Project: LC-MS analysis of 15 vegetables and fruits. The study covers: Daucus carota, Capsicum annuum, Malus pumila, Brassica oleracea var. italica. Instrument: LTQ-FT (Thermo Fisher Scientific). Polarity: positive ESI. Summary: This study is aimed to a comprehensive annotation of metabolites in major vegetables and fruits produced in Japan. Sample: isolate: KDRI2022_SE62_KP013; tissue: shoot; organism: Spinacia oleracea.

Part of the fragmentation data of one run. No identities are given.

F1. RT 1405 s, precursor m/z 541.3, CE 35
532.2: 0.32, 524.2: 1.00, 523.0: 0.66, 510.8: 0.29, 497.2: 0.17, 479.3: 0.38, 476.2: 0.25, 471.2: 0.39, 451.1: 0.19, 426.5: 0.20, 425.3: 0.11, 422.8: 0.34, 411.5: 0.25, 410.4: 0.57, 409.8: 0.43, 394.2: 0.23, 382.1: 0.19, 367.1: 0.27, 365.2: 0.54, 360.4: 0.25, 354.6: 0.16, 341.0: 0.37, 316.1: 0.51, 310.8: 0.16, 308.8: 0.12, 226.2: 0.12, 217.0: 0.19

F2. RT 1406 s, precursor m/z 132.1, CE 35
85.9: 1.00

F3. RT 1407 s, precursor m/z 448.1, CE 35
437.2: 0.07, 430.8: 0.03, 430.0: 0.29, 405.7: 0.05, 403.9: 0.04, 383.9: 0.04, 373.1: 0.04, 342.9: 0.06, 333.1: 0.04, 331.5: 0.04, 329.0: 0.07, 317.2: 1.00, 315.1: 0.07, 309.0: 0.05, 301.0: 0.03, 285.8: 0.05, 273.0: 0.04, 261.2: 0.10, 239.2: 0.04, 182.2: 0.14, 165.0: 0.05

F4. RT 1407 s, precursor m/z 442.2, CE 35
432.8: 0.10, 425.2: 0.05, 424.2: 0.11, 398.3: 0.10, 342.1: 0.08, 323.8: 0.23, 313.1: 0.04, 311.2: 0.04, 280.3: 0.10, 269.0: 0.05, 244.2: 0.04, 242.0: 0.06, 212.8: 0.04, 131.9: 1.00

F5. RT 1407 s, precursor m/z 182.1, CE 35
164.9: 1.00, 135.9: 0.25

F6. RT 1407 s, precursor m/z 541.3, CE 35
529.4: 0.17, 524.5: 0.41, 523.6: 0.14, 522.9: 1.00, 497.3: 0.51, 495.1: 0.14, 493.2: 0.18, 491.0: 0.14, 484.0: 0.62, 480.3: 0.11, 458.8: 0.62, 412.2: 0.39, 410.0: 0.99, 409.1: 0.12, 398.5: 0.15, 392.0: 0.18, 390.9: 0.14, 387.5: 0.12, 373.2: 0.11, 367.0: 0.33, 341.1: 0.46, 316.2: 0.19, 279.0: 0.30, 260.3: 0.18, 201.0: 0.60

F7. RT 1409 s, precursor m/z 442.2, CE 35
434.2: 0.08, 425.3: 0.08, 424.2: 0.14, 421.4: 0.04, 407.2: 0.04, 396.3: 0.06, 382.3: 0.06, 379.9: 0.03, 368.2: 0.04, 353.0: 0.12, 341.9: 0.07, 327.1: 0.03, 324.2: 0.06, 313.1: 0.08, 287.0: 0.06, 280.2: 0.05, 279.5: 0.03, 270.3: 0.06, 268.8: 0.03, 213.0: 0.03, 209.2: 0.06, 195.2: 0.11, 186.8: 0.03, 185.1: 0.06, 182.1: 0.03, 174.9: 0.04, 152.1: 0.03, 131.9: 1.00

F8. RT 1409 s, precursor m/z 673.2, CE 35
657.2: 0.15, 656.4: 0.14, 655.2: 0.78, 654.1: 0.47, 592.7: 0.24, 575.0: 0.42, 559.6: 0.34, 557.3: 0.27, 544.2: 1.00, 542.2: 0.47, 541.1: 0.12, 504.2: 0.23, 500.2: 0.27, 491.4: 0.21, 489.4: 0.16, 481.4: 0.59, 471.6: 0.06, 469.3: 0.80, 457.5: 0.46, 453.0: 0.28, 450.3: 0.32, 447.8: 0.25, 438.4: 0.09, 415.1: 0.35, 411.1: 0.12, 399.8: 0.55, 368.0: 0.16, 358.3: 0.22, 348.1: 0.36, 344.6: 0.09, 241.1: 0.25

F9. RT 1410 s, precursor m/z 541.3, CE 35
523.2: 1.00, 520.3: 0.21, 510.7: 0.09, 505.0: 0.03, 498.1: 0.04, 497.2: 0.05, 496.2: 0.18, 492.2: 0.14, 453.0: 0.06, 451.2: 0.18, 443.2: 0.16, 435.9: 0.17, 427.3: 0.04, 422.9: 0.18, 412.4: 0.09, 411.3: 0.07, 408.9: 0.09, 392.2: 0.22, 383.1: 0.10, 367.1: 0.16, 356.1: 0.09, 353.5: 0.07, 349.0: 0.24, 348.1: 0.04, 341.2: 0.49, 325.8: 0.12, 316.2: 0.10, 312.2: 0.03, 286.2: 0.07, 278.2: 0.05, 259.9: 0.14, 233.1: 0.04

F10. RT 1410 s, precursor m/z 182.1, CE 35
164.9: 1.00, 136.0: 0.26

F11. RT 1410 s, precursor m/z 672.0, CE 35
655.0: 0.16, 654.3: 0.77, 653.3: 0.26, 645.9: 0.11, 611.6: 0.17, 610.4: 0.15, 605.8: 0.11, 598.8: 0.29, 590.3: 0.11, 585.5: 0.17, 581.8: 0.17, 574.7: 0.18, 566.8: 0.30, 543.3: 0.78, 542.5: 0.26, 541.9: 0.28, 533.5: 0.50, 524.5: 0.43, 496.0: 0.53, 473.1: 0.11, 459.4: 0.08, 453.1: 0.21, 427.8: 0.14, 419.3: 0.33, 400.3: 0.09, 393.0: 0.14, 361.8: 0.09, 359.7: 0.08, 355.0: 1.00, 320.3: 0.19, 299.2: 0.10, 298.0: 0.11, 270.2: 0.09, 227.0: 0.11, 205.1: 0.12, 201.8: 0.16

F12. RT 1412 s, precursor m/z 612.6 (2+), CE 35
595.2: 0.22, 594.6: 0.03, 484.1: 1.00, 466.2: 0.05, 355.1: 0.76
